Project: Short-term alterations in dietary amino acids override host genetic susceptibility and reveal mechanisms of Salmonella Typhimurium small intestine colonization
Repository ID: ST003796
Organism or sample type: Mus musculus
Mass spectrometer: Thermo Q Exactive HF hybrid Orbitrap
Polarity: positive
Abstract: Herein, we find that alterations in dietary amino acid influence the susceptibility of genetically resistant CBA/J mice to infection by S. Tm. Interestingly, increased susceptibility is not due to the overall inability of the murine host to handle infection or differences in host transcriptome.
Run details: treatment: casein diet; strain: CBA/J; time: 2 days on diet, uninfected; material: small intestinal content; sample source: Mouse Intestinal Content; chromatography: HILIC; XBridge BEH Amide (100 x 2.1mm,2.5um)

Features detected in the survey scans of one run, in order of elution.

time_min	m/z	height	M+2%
7.81	102.055	1.4e6	-
7.81	515.246	7.7e5	4
7.81	537.228	3.5e5	-
7.82	169.058	3.2e6	-
7.82	206.102	2.9e6	-
7.82	602.278	1.1e6	7
7.82	241.079	4.0e5	-
7.82	374.203	3.4e5	-
7.82	201.087	1.4e6	-
7.82	290.134	4.4e5	-
7.82	750.351	4.4e5	22
7.82	151.048	3.5e5	-
7.82	131.053	3.4e6	-
7.83	219.098	1.3e6	-
7.83	118.086	1.1e6	-
7.83	101.071	8.7e5	-
7.83	293.145	6.4e5	-
7.83	454.185	5.6e5	-
7.84	642.251	9.9e5	9
7.84	267.109	8.7e5	-
7.84	359.265	5.2e5	-
7.84	519.241	3.1e5	-
7.84	171.076	3.7e5	-
7.84	319.161	3.6e5	-
7.85	102.055	2.7e6	-
7.85	206.102	2.8e6	-
7.85	682.351	4.9e5	-
7.85	326.182	4.3e5	-
7.86	289.150	7.2e5	-
7.86	148.064	4.4e5	-
7.86	558.824	4.0e5	-
7.86	191.040	3.1e5	-
7.86	150.065	5.6e5	-
7.86	341.679	4.9e5	-
7.87	147.080	4.3e5	-
7.87	322.187	9.6e5	-
7.87	446.224	5.6e5	-
7.87	546.288	5.3e5	-
7.87	191.103	3.2e5	-
7.88	226.119	5.3e5	-
